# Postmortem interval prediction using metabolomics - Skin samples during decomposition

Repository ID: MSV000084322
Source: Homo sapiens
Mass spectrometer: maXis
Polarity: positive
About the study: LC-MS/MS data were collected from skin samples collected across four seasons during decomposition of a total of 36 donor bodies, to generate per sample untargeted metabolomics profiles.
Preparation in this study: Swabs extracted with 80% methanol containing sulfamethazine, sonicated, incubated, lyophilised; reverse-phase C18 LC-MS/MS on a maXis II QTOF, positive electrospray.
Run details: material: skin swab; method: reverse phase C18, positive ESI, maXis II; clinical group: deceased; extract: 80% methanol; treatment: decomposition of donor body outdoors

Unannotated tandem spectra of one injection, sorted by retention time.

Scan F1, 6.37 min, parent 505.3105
149.056   0.03 / 177.115   0.05 / 211.090   0.11 / 217.122   0.03 / 223.140   0.03 / 255.121   0.03 / 275.130   0.05 / 317.209   0.07 /
319.209   0.05 / 405.206   0.03 / 502.386   0.03 / 503.283   0.05 / 503.329   0.05 / 505.311   1.00

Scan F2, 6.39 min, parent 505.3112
99.056   0.05 / 133.086   0.10 / 149.058   0.19 / 177.108   0.11 / 191.090   0.05 / 211.095   0.15 / 224.089   0.08 / 225.077   0.07 /
247.128   0.08 / 317.202   0.16 / 319.219   0.08 / 502.326   0.13 / 503.319   0.12 / 505.310   1.00

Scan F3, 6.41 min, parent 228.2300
109.102   0.09 / 129.089   0.08 / 135.106   0.06 / 143.101   0.10 / 168.182   0.13 / 172.147   0.09 / 191.182   0.23 / 209.154   0.15 /
209.187   0.18 / 211.113   0.08 / 211.135   0.10 / 228.231   1.00

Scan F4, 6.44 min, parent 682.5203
130.050   0.14 / 148.060   0.20 / 365.134   0.08 / 386.288   1.00 / 387.291   0.15

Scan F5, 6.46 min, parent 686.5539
130.050   0.14 / 148.060   0.23 / 386.288   1.00 / 387.294   0.25

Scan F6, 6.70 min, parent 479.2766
136.997   0.09 / 191.010   0.24 / 193.065   0.14 / 219.003   1.00 / 237.018   0.09 / 275.039   0.08 / 275.069   0.14 / 293.077   0.16 /
349.144   0.59 / 405.200   0.22 / 406.207   0.09 / 423.207   0.14 / 465.383   0.09 / 479.275   0.91

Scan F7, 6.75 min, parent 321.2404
89.008   0.03 / 89.030   0.02 / 145.084   0.14 / 146.088   0.02 / 175.098   0.02 / 201.145   0.06 / 225.177   0.02 / 229.151   0.03 /
287.248   0.03 / 303.214   0.05 / 303.243   0.03 / 305.240   0.04 / 319.228   0.03 / 321.237   1.00

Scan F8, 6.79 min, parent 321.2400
95.082   0.09 / 111.082   0.05 / 145.083   0.08 / 153.054   0.05 / 163.112   0.04 / 197.128   0.04 / 201.144   0.07 / 259.244   0.07 /
275.188   0.05 / 303.215   0.10 / 305.247   0.07 / 319.187   0.06 / 319.228   0.17 / 321.238   1.00

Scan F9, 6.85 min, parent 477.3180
167.069   0.09 / 183.098   0.13 / 193.088   0.08 / 247.130   0.30 / 248.138   0.07 / 283.170   0.06 / 317.152   0.05 / 317.211   0.13 /
318.221   0.11 / 335.219   0.63 / 336.221   0.16 / 417.284   0.06 / 441.330   0.05 / 477.319   1.00

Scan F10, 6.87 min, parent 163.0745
105.033   0.50 / 163.075   1.00

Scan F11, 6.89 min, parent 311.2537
109.101   0.05 / 123.072   0.03 / 125.097   0.04 / 139.115   0.03 / 197.153   0.03 / 255.132   0.03 / 265.259   0.03 / 293.172   0.07 /
293.212   0.05 / 293.249   0.06 / 294.215   0.04 / 294.264   0.04 / 295.259   0.04 / 311.254   1.00

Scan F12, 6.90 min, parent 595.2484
161.136   0.15 / 177.104   0.25 / 207.131   0.19 / 251.119   0.18 / 311.229   0.14 / 375.142   0.24 / 376.154   0.14 / 473.204   0.13 /
592.372   0.22 / 592.433   0.13 / 593.297   0.20 / 593.352   0.18 / 593.395   0.31 / 595.241   1.00

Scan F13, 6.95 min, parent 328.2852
90.056   1.00 / 91.057   0.18 / 108.092   0.09 / 155.094   0.09 / 165.029   0.10 / 290.254   0.10 / 308.258   0.30 / 309.271   0.16 /
310.265   0.16 / 326.199   0.56 / 326.305   0.22 / 326.340   0.26 / 326.377   0.29 / 328.281   0.65

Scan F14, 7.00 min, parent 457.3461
144.061   0.02 / 163.148   0.03 / 200.108   0.02 / 211.208   0.06 / 229.216   0.04 / 285.238   0.03 / 298.277   0.03 / 300.229   0.03 /
345.171   0.04 / 346.092   0.02 / 438.329   0.04 / 441.288   0.03 / 455.347   0.03 / 457.352   1.00

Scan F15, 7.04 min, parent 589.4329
151.112   0.03 / 177.107   0.03 / 189.116   0.05 / 195.138   0.04 / 233.235   0.03 / 277.214   0.16 / 279.234   0.04 / 295.147   0.03 /
295.193   0.04 / 295.221   0.06 / 305.218   0.03 / 417.327   0.03 / 571.444   0.03 / 589.424   1.00

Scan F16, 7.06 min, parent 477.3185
177.102   0.16 / 183.098   0.38 / 199.086   0.23 / 221.112   0.66 / 222.110   0.19 / 247.128   0.52 / 249.146   0.88 / 318.196   0.16 /
319.229   0.40 / 335.220   1.00 / 336.218   0.47 / 337.210   0.28 / 435.321   0.18 / 477.321   0.83

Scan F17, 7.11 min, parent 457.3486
137.085   0.04 / 140.112   0.04 / 154.123   0.08 / 181.122   0.04 / 213.150   0.04 / 325.288   0.11 / 436.373   0.08 / 437.375   0.08 /
454.388   0.04 / 455.262   0.04 / 455.308   0.04 / 455.352   0.09 / 455.393   0.08 / 457.344   1.00

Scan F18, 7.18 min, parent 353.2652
90.056   0.09 / 99.081   0.12 / 123.122   0.10 / 163.097   0.11 / 221.099   0.13 / 222.053   0.11 / 245.187   0.10 / 249.180   0.11 /
254.215   0.09 / 333.230   0.13 / 334.283   0.11 / 336.314   0.13 / 351.255   0.13 / 353.261   1.00

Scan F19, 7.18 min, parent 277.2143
95.080   0.12 / 123.123   0.19 / 126.081   0.11 / 133.101   0.12 / 137.114   0.16 / 159.117   0.11 / 165.129   0.12 / 177.137   0.17 /
179.101   0.13 / 191.125   0.11 / 233.119   0.12 / 241.195   0.11 / 259.218   0.12 / 277.211   1.00

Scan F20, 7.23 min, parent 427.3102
95.083   0.18 / 161.133   0.10 / 187.108   0.10 / 193.115   0.16 / 226.165   0.11 / 241.192   0.12 / 285.189   0.11 / 285.213   0.11 /
301.187   0.10 / 339.238   0.15 / 381.321   0.18 / 382.299   0.12 / 409.303   0.11 / 427.311   1.00

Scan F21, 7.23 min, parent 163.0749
105.035   0.33 / 163.076   1.00

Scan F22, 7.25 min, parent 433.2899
167.071   0.10 / 168.008   0.09 / 181.114   0.08 / 203.157   0.11 / 233.232   0.10 / 261.224   0.08 / 277.210   0.09 / 317.197   0.11 /
396.349   0.08 / 398.300   0.08 / 413.346   0.18 / 431.275   0.12 / 431.385   0.10 / 433.285   1.00

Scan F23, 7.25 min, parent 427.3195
81.064   0.10 / 111.117   0.10 / 123.118   0.10 / 167.116   0.10 / 180.183   0.10 / 241.202   0.16 / 249.157   0.11 / 285.186   0.13 /
293.211   0.13 / 339.227   0.10 / 383.307   0.12 / 409.232   0.10 / 409.309   0.20 / 427.315   1.00

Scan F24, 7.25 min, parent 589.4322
189.116   0.04 / 233.072   0.04 / 261.111   0.05 / 277.210   0.04 / 278.223   0.04 / 279.231   0.12 / 282.279   0.11 / 295.212   0.04 /
317.173   0.04 / 339.289   0.04 / 395.202   0.04 / 411.362   0.13 / 586.398   0.04 / 589.428   1.00

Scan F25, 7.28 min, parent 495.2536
277.221   0.03 / 307.089   0.02 / 309.141   0.02 / 339.295   0.02 / 383.063   0.02 / 439.110   0.02 / 439.194   0.08 / 441.204   0.03 /
477.341   0.02 / 479.386   0.04 / 493.262   0.03 / 493.317   0.07 / 493.404   0.02 / 495.253   1.00

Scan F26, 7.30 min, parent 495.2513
182.116   0.08 / 211.093   0.15 / 245.144   0.08 / 277.214   0.08 / 295.225   0.11 / 339.290   0.08 / 365.200   0.10 / 385.143   0.14 /
441.213   0.30 / 477.320   0.09 / 479.338   0.08 / 479.398   0.10 / 493.320   0.19 / 495.254   1.00

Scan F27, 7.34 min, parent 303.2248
88.993   0.56 / 145.086   1.00 / 159.092   0.59 / 161.137   0.54 / 211.049   0.39 / 233.114   0.52 / 301.188   0.47

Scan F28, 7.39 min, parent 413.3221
99.049   0.19 / 104.070   0.21 / 131.084   0.15 / 148.015   0.19 / 148.059   0.44 / 184.141   0.16 / 224.205   0.16 / 237.257   0.30 /
265.245   0.48 / 283.263   0.17 / 292.261   0.30 / 394.329   0.72 / 411.286   0.16 / 413.316   1.00

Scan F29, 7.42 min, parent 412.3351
96.093   0.37 / 97.098   0.47 / 130.042   0.39 / 133.088   0.38 / 148.059   1.00 / 149.054   0.78 / 167.121   0.37 / 175.118   0.51 /
211.132   0.42 / 265.222   0.37 / 328.315   0.37 / 376.244   0.38 / 396.347   0.42 / 397.302   0.47

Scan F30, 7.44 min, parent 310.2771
123.068   0.32 / 123.089   0.29 / 151.121   0.35 / 175.113   0.32 / 195.140   0.34 / 223.092   0.37 / 233.230   0.79 / 251.153   0.40 /
251.238   0.69 / 252.239   0.43 / 269.256   0.85 / 270.242   0.29 / 279.227   1.00 / 293.207   0.55

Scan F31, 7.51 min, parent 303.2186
89.006   0.37 / 89.027   0.40 / 91.056   0.42 / 123.120   0.27 / 145.087   0.74 / 163.083   0.26 / 193.126   0.25 / 209.122   0.08 /
286.231   0.27 / 301.212   1.00 / 301.292   0.30

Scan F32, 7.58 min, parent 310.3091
91.055   0.22 / 125.095   0.24 / 166.099   0.24 / 185.108   0.22 / 193.118   0.20 / 195.142   0.27 / 237.147   0.28 / 239.121   0.24 /
239.186   0.22 / 245.234   0.21 / 263.178   0.39 / 291.200   0.47 / 293.216   1.00 / 308.223   0.34

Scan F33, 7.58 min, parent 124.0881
123.085   0.15 / 123.113   0.40 / 124.058   0.05 / 124.081   1.00

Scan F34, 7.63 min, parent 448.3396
81.070   0.11 / 140.031   0.11 / 151.045   0.12 / 221.198   0.11 / 277.212   0.21 / 303.230   0.14 / 320.253   0.12 / 389.187   0.12 /
411.373   0.15 / 413.322   0.11 / 446.171   0.11 / 446.238   0.21 / 446.378   0.16 / 448.341   1.00

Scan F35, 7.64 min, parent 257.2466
89.057   0.04 / 97.096   0.04 / 117.098   0.02 / 118.100   0.03 / 131.106   0.02 / 145.115   0.02 / 159.136   0.03 / 163.055   0.02 /
163.152   0.03 / 187.168   0.02 / 191.170   0.02 / 192.110   0.02 / 201.184   0.02 / 257.244   1.00

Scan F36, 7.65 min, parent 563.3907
165.088   0.30 / 207.134   1.00 / 208.098   0.07 / 208.137   0.13 / 249.149   0.27 / 251.131   0.24 / 267.157   0.44 / 268.160   0.09 /
281.144   0.12 / 298.141   0.35 / 299.141   0.11 / 561.315   0.08 / 561.411   0.13 / 563.394   0.94

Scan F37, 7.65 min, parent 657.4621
109.101   0.04 / 222.165   0.02 / 251.122   0.02 / 261.101   0.08 / 296.271   0.03 / 337.108   0.03 / 360.234   0.03 / 365.097   0.03 /
381.147   0.03 / 418.216   0.02 / 611.422   0.03 / 654.476   0.04 / 655.414   0.03 / 657.452   1.00

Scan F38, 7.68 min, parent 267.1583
95.081   0.26 / 96.090   0.20 / 111.119   0.33 / 136.119   0.17 / 139.103   0.17 / 176.213   0.18 / 177.165   0.16 / 247.233   0.28 /
248.246   0.31 / 249.213   0.15 / 251.163   0.15 / 251.248   0.21 / 265.208   0.46 / 265.255   1.00

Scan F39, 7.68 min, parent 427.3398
83.087   0.07 / 95.089   0.09 / 166.089   0.11 / 175.124   0.07 / 197.122   0.07 / 265.250   0.17 / 266.273   0.08 / 369.275   0.10 /
381.340   0.08 / 406.254   0.09 / 408.336   0.17 / 411.353   0.09 / 425.341   0.24 / 427.345   1.00

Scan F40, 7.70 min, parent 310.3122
109.102   0.82 / 151.103   1.00 / 170.159   0.74 / 175.156   0.66 / 179.189   0.70 / 181.090   0.65 / 181.123   0.65 / 187.112   0.68 /
189.121   0.70 / 193.105   0.66 / 207.145   0.74 / 211.146   0.65 / 247.188   0.62 / 255.246   0.65

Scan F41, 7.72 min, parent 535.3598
129.060   0.05 / 149.135   0.04 / 166.113   0.05 / 195.085   0.06 / 253.141   0.06 / 289.169   0.04 / 292.187   0.05 / 319.231   0.05 /
337.105   0.04 / 366.271   0.04 / 497.325   0.05 / 519.373   0.07 / 533.362   0.16 / 535.354   1.00

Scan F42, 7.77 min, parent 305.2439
93.062   0.18 / 95.069   0.22 / 137.098   0.12 / 145.089   0.26 / 173.080   0.11 / 177.170   0.22 / 245.110   0.12 / 250.139   0.06 /
266.267   0.11 / 303.144   0.16 / 305.241   1.00

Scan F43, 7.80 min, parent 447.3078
167.066   0.04 / 247.126   0.04 / 303.230   1.00 / 304.232   0.16 / 315.106   0.06 / 445.234   0.30 / 445.352   0.05

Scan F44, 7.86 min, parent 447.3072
167.070   0.24 / 187.128   0.07 / 188.067   0.08 / 199.168   0.08 / 303.181   0.07 / 303.233   0.87 / 304.182   0.14 / 304.230   0.38 /
315.071   0.10 / 315.106   0.08 / 389.176   0.09 / 427.349   0.07 / 445.233   1.00 / 445.310   0.07

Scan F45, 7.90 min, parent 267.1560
107.088   0.19 / 163.141   0.17 / 168.151   0.18 / 223.200   0.07 / 247.225   0.19 / 251.139   0.16 / 251.209   0.19 / 265.259   0.25 /
267.154   1.00

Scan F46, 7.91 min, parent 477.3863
107.092   0.34 / 165.104   0.36 / 167.074   0.28 / 194.123   0.29 / 197.135   0.33 / 199.148   0.46 / 215.165   1.00 / 263.210   0.55 /
263.240   0.66 / 264.246   0.44 / 275.122   0.31 / 277.193   0.28 / 475.347   0.70 / 477.381   0.55

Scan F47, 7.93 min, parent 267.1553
95.086   1.00 / 121.099   0.85 / 169.165   0.47 / 250.155   0.58 / 251.214   0.62 / 264.890   0.58 / 265.247   0.29

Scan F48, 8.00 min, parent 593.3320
206.161   0.09 / 223.162   0.07 / 293.197   0.15 / 295.202   0.18 / 297.239   0.07 / 336.212   0.09 / 537.257   0.08 / 539.265   0.08 /
590.407   0.10 / 590.467   0.21 / 591.320   0.12 / 591.407   0.09 / 591.487   0.12 / 593.333   1.00

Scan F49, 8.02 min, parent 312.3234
139.116   0.05 / 155.113   0.07 / 156.134   0.11 / 170.121   0.05 / 176.112   0.06 / 185.117   0.07 / 239.229   0.05 / 247.202   0.07 /
256.252   0.18 / 257.256   0.06 / 293.211   0.05 / 310.253   0.10 / 310.310   0.47 / 312.320   1.00

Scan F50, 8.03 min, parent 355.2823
100.078   0.15 / 131.086   0.14 / 183.137   0.14 / 213.204   0.17 / 233.224   0.15 / 251.159   0.14 / 254.261   0.16 / 279.193   0.14 /
320.191   0.17 / 326.290   0.14 / 326.403   0.16 / 331.302   0.24 / 353.220   0.19 / 355.279   1.00

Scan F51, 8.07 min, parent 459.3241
159.104   0.05 / 161.108   0.04 / 181.164   0.06 / 194.116   0.05 / 238.187   0.04 / 240.150   0.04 / 283.247   0.04 / 439.330   0.07 /
440.307   0.07 / 440.377   0.04 / 444.297   0.05 / 457.301   0.05 / 457.336   0.06 / 459.322   1.00

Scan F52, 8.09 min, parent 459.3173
175.150   0.09 / 179.108   0.10 / 228.132   0.12 / 228.195   0.10 / 277.200   0.09 / 297.261   0.09 / 298.294   0.11 / 439.357   0.29 /
440.364   0.15 / 440.994   0.10 / 441.357   0.12 / 457.331   0.16 / 457.370   0.33 / 459.322   1.00

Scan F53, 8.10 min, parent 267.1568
171.129   0.81 / 231.132   0.79 / 247.164   0.71 / 248.163   0.51 / 249.265   0.57 / 250.219   0.63 / 265.241   1.00

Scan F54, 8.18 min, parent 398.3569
95.085   0.08 / 132.099   0.07 / 157.023   0.08 / 174.137   0.12 / 175.105   0.06 / 212.153   0.09 / 227.172   0.06 / 229.118   0.06 /
275.191   0.07 / 298.270   1.00 / 299.275   0.19 / 378.177   0.06 / 383.326   0.07 / 396.328   0.07

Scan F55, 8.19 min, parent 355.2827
171.167   0.69 / 283.243   0.70 / 309.302   0.73 / 331.262   0.23 / 331.301   0.73 / 332.313   0.75 / 333.286   1.00 / 335.315   0.55 /
353.248   0.97

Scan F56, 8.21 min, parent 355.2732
111.121   0.34 / 121.097   0.23 / 165.129   0.24 / 176.156   0.18 / 213.184   0.15 / 224.210   0.19 / 265.262   0.28 / 280.263   0.27 /
282.279   0.15 / 297.293   0.17 / 318.201   0.15 / 331.304   0.23 / 338.297   0.23 / 355.269   1.00

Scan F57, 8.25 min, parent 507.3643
167.075   0.15 / 170.096   0.12 / 171.121   0.14 / 179.147   0.14 / 228.170   0.15 / 235.129   0.43 / 251.042   0.15 / 261.102   0.12 /
298.292   0.14 / 311.258   0.13 / 321.230   0.13 / 505.341   0.14 / 505.385   0.20 / 507.368   1.00

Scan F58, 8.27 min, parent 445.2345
95.083   0.43 / 116.067   0.41 / 173.114   0.36 / 221.161   0.39 / 303.232   0.36 / 389.152   0.33 / 425.236   0.36 / 427.353   0.61 /
429.355   0.39 / 429.380   0.46 / 443.284   0.51 / 443.338   0.98 / 443.377   0.44 / 445.238   1.00

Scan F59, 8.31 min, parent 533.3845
179.107   0.05 / 195.094   0.05 / 206.075   0.04 / 239.239   0.05 / 251.124   0.06 / 251.154   0.04 / 253.112   0.04 / 261.218   0.04 /
439.345   0.04 / 475.325   0.04 / 475.391   0.06 / 531.370   0.05 / 531.404   0.07 / 533.382   1.00

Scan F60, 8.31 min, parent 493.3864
107.083   0.96 / 136.112   0.80 / 176.142   0.65 / 201.108   0.74 / 209.117   0.76 / 215.171   0.68 / 229.075   0.76 / 233.192   0.69 /
243.218   1.00 / 249.120   0.65 / 275.238   0.82 / 282.286   0.71 / 475.379   0.64 / 491.389   0.86

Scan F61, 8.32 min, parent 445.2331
112.120   0.25 / 119.082   0.26 / 141.123   0.20 / 168.122   0.22 / 209.149   0.24 / 315.103   0.23 / 365.270   0.24 / 383.326   0.21 /
425.430   0.23 / 426.396   0.21 / 427.364   0.29 / 443.323   0.69 / 443.389   0.24 / 445.228   1.00

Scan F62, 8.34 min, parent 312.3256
119.090   0.05 / 121.099   0.03 / 149.057   0.04 / 157.105   0.04 / 195.133   0.04 / 199.142   0.04 / 200.215   0.04 / 209.195   0.03 /
251.172   0.03 / 257.103   0.04 / 277.228   0.05 / 294.194   0.05 / 294.287   0.05 / 312.325   1.00

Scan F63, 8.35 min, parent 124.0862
123.096   0.24 / 124.039   0.21 / 124.088   1.00 / 124.161   0.05

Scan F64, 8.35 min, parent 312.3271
88.075   0.06 / 99.027   0.08 / 141.051   0.08 / 163.111   0.08 / 177.153   0.08 / 195.145   0.06 / 211.144   0.07 / 223.136   0.06 /
277.228   0.05 / 293.181   0.15 / 293.209   0.09 / 294.176   0.05 / 296.228   0.09 / 312.324   1.00

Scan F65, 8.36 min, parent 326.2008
168.172   0.37 / 171.122   0.25 / 175.102   0.55 / 175.134   0.30 / 181.161   0.27 / 195.168   0.26 / 199.116   0.50 / 217.878   0.48 /
241.191   0.29 / 245.197   0.32 / 274.173   0.35 / 285.283   0.47 / 306.330   0.31 / 326.200   1.00

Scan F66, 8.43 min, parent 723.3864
93.049   0.03 / 197.111   0.03 / 253.137   0.04 / 311.212   0.03 / 439.243   0.04 / 499.135   0.09 / 533.388   0.04 / 555.199   0.10 /
611.270   0.08 / 667.336   0.15 / 668.337   0.06 / 706.517   0.06 / 721.415   0.05 / 723.392   1.00

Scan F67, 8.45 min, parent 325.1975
97.104   0.03 / 115.067   0.05 / 177.115   0.05 / 181.089   0.04 / 199.171   0.07 / 203.119   0.04 / 223.209   0.06 / 306.176   0.04 /
323.284   0.06 / 325.202   1.00

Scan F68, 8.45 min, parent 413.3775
86.098   0.22 / 96.092   0.16 / 149.133   0.19 / 161.132   0.18 / 163.079   0.15 / 227.106   0.18 / 241.197   0.19 / 247.237   0.18 /
255.196   0.31 / 261.243   0.17 / 356.335   0.15 / 395.361   0.34 / 411.366   0.25 / 413.377   1.00

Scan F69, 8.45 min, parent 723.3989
196.170   0.03 / 261.899   0.04 / 373.115   0.04 / 387.283   0.04 / 439.260   0.04 / 441.230   0.04 / 537.187   0.05 / 593.281   0.04 /
611.241   0.10 / 667.330   0.10 / 720.440   0.05 / 721.405   0.07 / 721.466   0.05 / 723.392   1.00

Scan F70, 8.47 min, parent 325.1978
109.102   0.02 / 137.100   0.05 / 149.101   0.06 / 189.159   0.09 / 269.134   0.06 / 284.287   0.04 / 307.282   0.05 / 323.292   0.05 /
325.198   1.00

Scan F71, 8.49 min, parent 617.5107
91.057   0.07 / 121.100   0.06 / 231.168   0.06 / 259.167   0.05 / 290.267   0.06 / 319.226   0.09 / 365.242   0.06 / 395.336   0.06 /
407.327   0.06 / 599.502   0.09 / 615.335   0.08 / 615.446   0.18 / 615.499   0.15 / 617.512   1.00

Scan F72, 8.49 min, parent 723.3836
179.103   0.13 / 207.110   0.12 / 268.090   0.10 / 296.232   0.10 / 448.184   0.14 / 465.200   0.20 / 667.309   0.29 / 668.287   0.11 /
706.541   0.13 / 720.424   0.12 / 720.539   0.12 / 721.382   0.13 / 721.477   0.16 / 723.383   1.00

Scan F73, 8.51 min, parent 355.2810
83.089   0.14 / 93.068   0.17 / 110.091   0.13 / 121.098   0.11 / 123.123   0.12 / 151.110   0.12 / 201.109   0.13 / 317.187   0.06 /
338.329   0.12 / 355.279   1.00

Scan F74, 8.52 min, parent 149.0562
148.085   0.11 / 149.023   0.32 / 149.054   1.00 / 149.115   0.12

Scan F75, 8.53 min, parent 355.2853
95.086   1.00 / 281.123   0.53 / 296.293   0.77 / 351.998   0.28 / 353.263   0.72 / 353.346   0.66

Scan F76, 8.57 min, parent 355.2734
177.091   0.68 / 193.113   0.64 / 236.131   1.00 / 277.214   0.39 / 303.237   1.00 / 335.210   0.98 / 335.257   0.93 / 353.203   0.93

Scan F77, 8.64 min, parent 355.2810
85.107   0.14 / 88.080   0.10 / 128.098   0.11 / 139.135   0.07 / 167.146   0.09 / 173.110   0.12 / 226.140   0.04 / 294.783   0.03 /
335.280   0.07 / 338.349   0.08 / 353.262   0.05 / 353.366   0.07 / 355.279   1.00

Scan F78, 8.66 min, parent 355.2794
85.101   0.14 / 95.083   0.11 / 111.077   0.12 / 124.085   0.08 / 143.089   0.11 / 159.103   0.13 / 206.201   0.10 / 283.165   0.10 /
313.258   0.09 / 314.305   0.12 / 353.142   0.16 / 353.301   0.12 / 353.334   0.13 / 355.280   1.00

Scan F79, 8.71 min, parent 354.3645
121.101   0.64 / 227.174   0.60 / 233.887   0.37 / 278.248   0.65 / 283.214   0.31 / 284.286   1.00 / 285.298   0.37 / 295.279   0.50 /
321.214   0.33 / 352.226   0.54 / 352.365   0.37

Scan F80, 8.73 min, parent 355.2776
179.146   0.70 / 192.151   0.81 / 231.097   0.44 / 241.191   1.00 / 262.964   0.60 / 277.187   0.89 / 279.228   0.79 / 284.294   0.46 /
321.306   0.61 / 353.195   0.74

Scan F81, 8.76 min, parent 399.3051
80.897   0.14 / 97.090   0.14 / 109.099   0.14 / 125.147   0.13 / 151.071   0.21 / 163.064   0.11 / 255.193   0.12 / 306.274   0.12 /
380.200   0.12 / 383.324   0.11 / 397.171   0.18 / 397.289   0.10 / 397.370   0.12 / 399.307   1.00

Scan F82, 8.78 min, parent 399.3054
110.105   0.09 / 129.050   0.14 / 143.108   0.14 / 240.204   0.04 / 254.142   0.04 / 281.254   0.08 / 296.368   0.03 / 300.121   0.08 /
358.264   0.09 / 381.240   0.09 / 397.181   0.04 / 399.308   1.00

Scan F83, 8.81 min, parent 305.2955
97.104   0.61 / 99.041   1.00 / 145.077   0.65 / 145.096   0.86 / 183.088   0.74 / 211.166   0.70 / 227.133   0.76 / 276.267   0.76 /
290.223   0.77 / 290.278   0.70

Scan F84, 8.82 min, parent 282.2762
128.096   0.30 / 139.113   0.21 / 163.050   0.28 / 166.128   0.26 / 245.190   0.26 / 247.155   0.14 / 247.235   0.20 / 252.233   0.22 /
253.141   0.24 / 263.220   0.19 / 264.213   0.23 / 265.197   0.20 / 266.256   0.16 / 282.272   1.00

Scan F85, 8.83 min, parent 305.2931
145.083   0.13 / 189.141   0.07 / 225.141   0.08 / 271.184   0.11 / 290.270   0.10 / 305.293   1.00

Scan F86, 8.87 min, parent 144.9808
121.966   1.00

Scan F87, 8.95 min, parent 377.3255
94.040   0.48 / 131.086   0.46 / 157.098   0.43 / 163.152   0.62 / 196.133   0.56 / 197.144   0.50 / 209.165   0.44 / 234.238   0.44 /
251.181   0.86 / 253.186   1.00 / 283.205   0.43 / 293.233   0.47 / 295.266   0.55 / 298.241   0.43

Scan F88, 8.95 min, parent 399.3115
143.139   0.10 / 187.135   0.12 / 191.091   0.11 / 192.113   0.12 / 195.115   0.08 / 205.128   0.13 / 299.253   0.09 / 355.004   0.14 /
380.254   0.08 / 383.302   0.12 / 397.228   0.14 / 397.274   0.10 / 397.321   0.12 / 399.314   1.00

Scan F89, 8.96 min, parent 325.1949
102.051   1.00 / 169.030   0.96 / 201.144   0.86 / 223.156   0.77 / 267.224   0.41 / 305.177   0.60 / 307.153   0.71 / 309.203   0.40 /
323.204   0.46

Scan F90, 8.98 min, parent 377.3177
125.109   0.18 / 125.124   0.10 / 125.146   0.10 / 131.066   0.11 / 149.056   0.10 / 173.081   0.10 / 181.096   0.11 / 183.120   0.14 /
195.103   0.10 / 244.066   0.10 / 251.178   0.15 / 252.178   0.23 / 253.189   0.18 / 377.316   1.00

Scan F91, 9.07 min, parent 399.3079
95.089   0.89 / 109.094   0.43 / 159.078   1.00 / 167.177   0.68 / 201.040   0.40 / 256.193   0.38 / 258.130   0.54 / 323.186   0.36 /
337.203   0.50 / 381.323   0.63 / 383.322   0.51 / 397.156   0.86 / 397.268   0.65 / 397.323   0.49
